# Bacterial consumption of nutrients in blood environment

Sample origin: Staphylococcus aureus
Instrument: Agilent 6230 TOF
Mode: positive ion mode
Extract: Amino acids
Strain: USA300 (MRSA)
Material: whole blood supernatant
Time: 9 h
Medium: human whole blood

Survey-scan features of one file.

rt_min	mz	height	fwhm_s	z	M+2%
0.98	482.391	2.5e4	9	-	-
0.98	261.206	2.4e4	8	-	-
0.98	71.085	2.4e4	10	-	-
0.98	607.453	2.3e4	9	-	-
0.98	609.473	2.2e4	7	-	-
0.98	542.438	1.9e4	8	-	-
0.98	637.482	1.8e4	8	-	-
0.98	476.335	1.8e4	7	-	-
0.98	602.477	1.7e4	11	-	-
0.98	270.107	1.7e4	14	-	-
0.98	608.479	1.7e4	5	-	-
0.98	516.387	1.5e4	6	-	-
0.98	544.414	1.4e4	6	-	-
0.98	584.469	1.4e4	8	-	-
0.98	359.317	1.3e4	7	-	-
0.98	504.408	1.3e4	6	-	-
1.00	599.479	3.6e4	11	-	-
1.00	380.204	3.4e4	7	-	-
1.00	405.265	3.2e4	5	-	-
1.00	311.109	2.8e4	7	-	-
1.00	528.417	2.4e4	9	-	-
1.00	292.078	2.3e4	7	-	-
1.00	483.378	2.1e4	6	-	-
1.00	464.363	2.0e4	5	-	-
1.00	484.394	1.9e4	8	-	-
1.00	389.275	1.9e4	6	-	-
1.00	164.090	1.9e4	4	-	-
1.00	427.234	1.7e4	4	-	-
1.00	532.393	1.7e4	15	-	-
1.00	548.393	1.6e4	6	-	-
1.00	379.192	1.5e4	5	-	-
1.00	647.463	1.3e4	6	-	-
1.01	305.251	3.5e4	9	-	-
1.01	259.198	3.5e4	8	-	-
1.01	560.450	2.3e4	10	-	-
1.01	587.438	2.2e4	9	-	-
1.01	479.360	2.0e4	6	-	-
1.01	458.364	1.6e4	8	-	-
1.01	306.254	1.6e4	7	-	-
1.01	293.211	1.5e4	6	-	-
1.01	435.214	1.3e4	5	-	-
1.01	646.464	1.1e4	5	-	-
1.03	295.229	3.4e4	8	-	-
1.03	419.315	3.0e4	4	-	-
1.03	503.403	3.0e4	9	-	-
1.03	605.451	2.2e4	18	-	-
1.03	513.378	2.1e4	5	-	-
1.03	488.363	2.1e4	11	-	-
1.03	629.446	1.9e4	9	-	-
1.03	435.353	1.9e4	4	-	-
1.03	239.234	1.8e4	5	-	-
1.03	223.169	1.8e4	5	-	-
1.03	555.401	1.8e4	8	-	-
1.03	258.212	1.6e4	11	-	-
1.03	649.461	1.5e4	9	-	-
1.03	478.355	1.1e4	6	-	-
1.05	738.427	3.3e4	6	1	-
1.05	354.338	2.9e4	9	-	-
1.05	439.353	2.7e4	4	-	-
1.05	657.525	2.4e4	5	1	-
1.05	992.726	2.2e4	5	1	-
1.05	938.678	2.1e4	4	-	-
1.05	642.433	1.9e4	6	-	-
1.05	225.218	1.7e4	7	-	-
1.05	676.523	1.6e4	4	-	-
1.05	380.335	1.2e4	6	-	-
1.05	316.258	1.0e4	7	-	-
1.06	994.740	3.3e4	7	1	-
1.06	380.207	2.7e4	6	-	-
1.06	644.453	2.3e4	7	-	-
1.06	603.469	1.7e4	11	-	-
1.08	788.520	3.4e4	7	-	-
1.08	385.159	3.2e4	8	-	-
1.08	326.310	3.1e4	8	-	-
1.08	443.207	3.0e4	8	-	-
1.08	819.521	2.7e4	9	-	-
1.08	601.476	2.7e4	15	-	-
1.08	324.291	2.2e4	11	-	-
1.08	164.094	2.2e4	4	-	-
1.08	82.034	1.9e4	9	-	-
1.10	169.087	2.2e4	11	-	-
1.10	322.188	1.1e4	11	-	-
1.11	351.222	3.4e4	9	-	-
1.11	325.219	2.8e4	8	-	-
1.11	289.259	2.5e4	6	-	-
1.11	211.204	1.7e4	7	-	-
1.13	310.313	2.0e4	8	-	-
1.13	526.272	1.9e4	6	-	-
1.13	284.294	1.8e4	7	-	-
1.13	241.188	1.8e4	6	-	-
1.13	213.186	1.6e4	4	-	-
1.13	726.464	1.5e4	6	-	-
1.13	352.323	1.4e4	7	-	-
1.15	206.088	3.5e4	6	-	-
1.15	349.265	3.2e4	7	-	-
1.15	204.126	2.8e4	7	-	-
1.15	244.195	2.7e4	9	-	-
1.15	230.180	2.5e4	7	-	-
1.15	213.151	2.2e4	19	-	-
1.15	236.137	2.0e4	6	-	-
1.15	185.158	2.0e4	8	-	-
1.15	125.096	1.8e4	8	-	-
1.15	155.108	1.8e4	7	-	-
1.15	169.157	1.7e4	6	-	-
1.15	185.117	1.4e4	5	-	-
1.16	350.323	3.2e4	5	-	-
1.16	507.229	2.9e4	5	-	-
1.16	429.317	2.9e4	9	-	-
1.16	348.281	2.2e4	5	-	-
1.16	411.198	2.2e4	9	-	-
1.16	511.274	2.2e4	8	-	-
1.16	266.235	2.0e4	7	-	-
1.16	141.128	1.8e4	9	-	-
1.16	457.236	1.7e4	17	-	-
1.16	141.091	1.6e4	9	-	-
1.16	561.239	1.3e4	12	-	-
1.18	615.317	3.6e4	7	1	-
1.18	452.194	3.2e4	7	-	-
1.18	322.083	3.0e4	5	-	-
1.18	473.335	2.9e4	6	-	-
1.18	340.132	2.7e4	8	-	-
1.18	372.155	2.4e4	5	-	-
1.18	641.239	2.3e4	6	-	-
1.18	482.406	2.2e4	9	-	-
1.18	526.429	2.0e4	18	-	-
1.18	344.069	2.0e4	7	-	-
1.18	362.249	1.7e4	5	-	-
1.18	380.340	1.7e4	20	-	-
1.18	488.356	1.7e4	7	-	-
1.18	232.148	1.5e4	8	-	-
1.18	381.204	1.4e4	5	-	-
1.20	365.191	2.1e4	6	-	-
1.20	466.115	1.8e4	4	-	-
1.20	614.486	1.6e4	7	-	-
1.20	673.312	1.6e4	5	-	-
1.20	493.327	1.6e4	4	-	-
1.20	824.224	1.2e4	12	-	-
1.20	556.276	1.1e4	12	-	-
1.21	189.205	2.8e4	6	-	-
1.21	179.161	2.5e4	37	-	-
1.21	250.184	2.5e4	4	-	-
1.21	441.218	2.1e4	10	-	-
1.21	358.984	2.0e4	15	-	-
1.21	157.127	1.7e4	12	-	-
1.21	237.002	1.7e4	12	-	-
1.21	522.443	1.5e4	6	-	-
1.21	138.087	1.3e4	8	-	-
1.21	540.331	1.2e4	6	-	-
1.23	166.092	3.6e4	9	-	-
1.23	208.105	3.3e4	4	-	-
1.23	482.278	2.9e4	26	-	-
1.23	87.089	2.4e4	14	-	-
1.23	305.169	2.0e4	7	-	-
1.23	98.095	1.9e4	22	-	-
1.23	539.342	1.7e4	8	-	-
1.23	99.082	1.4e4	13	-	-
1.23	360.983	1.2e4	7	-	-
1.23	222.128	1.2e4	12	-	-
1.25	345.226	2.4e4	9	-	-
1.25	234.084	2.3e4	9	-	-
1.25	215.138	1.9e4	6	-	-
1.25	181.117	1.7e4	10	-	-
1.25	146.981	1.6e4	7	-	-
1.25	128.111	1.4e4	9	-	-
1.25	726.459	1.3e4	11	-	-
1.25	712.392	1.2e4	255	-	-
1.25	794.335	1.1e4	8	-	-
1.26	473.326	2.5e4	6	-	-
1.26	210.117	2.4e4	8	-	-
1.26	174.025	2.2e4	7	-	-
1.26	485.259	2.0e4	12	-	-
1.26	322.186	1.6e4	9	-	-
1.26	421.243	1.5e4	11	-	-
1.26	90.087	1.3e4	33	-	-
1.26	168.123	1.3e4	8	-	-
1.26	519.250	1.3e4	7	-	-
1.26	462.218	1.2e4	21	-	-
1.26	381.197	1.2e4	6	-	-
1.28	670.257	3.6e4	4	-	-
1.28	472.154	3.6e4	6	-	-
1.28	648.288	2.9e4	6	-	-
1.28	249.060	2.9e4	9	-	-
1.28	478.306	2.5e4	12	-	-
1.28	155.052	2.4e4	22	-	-
1.28	82.034	2.2e4	18	-	-
1.28	541.243	1.5e4	9	-	-
1.28	226.175	1.4e4	12	-	-
1.28	474.127	1.3e4	5	-	-
1.28	540.214	1.3e4	28	-	-
1.28	283.134	1.2e4	5	-	-
1.28	660.312	1.2e4	16	-	-
1.30	589.338	3.4e4	5	1	-
1.30	266.131	3.3e4	5	-	-
1.30	611.319	2.7e4	9	-	-
1.30	390.211	1.5e4	9	-	-
1.30	483.268	1.3e4	9	-	-
1.30	397.212	1.1e4	6	-	-
1.30	580.309	1.1e4	5	-	-
1.31	538.363	3.6e4	10	-	-
1.31	242.105	3.3e4	10	-	-
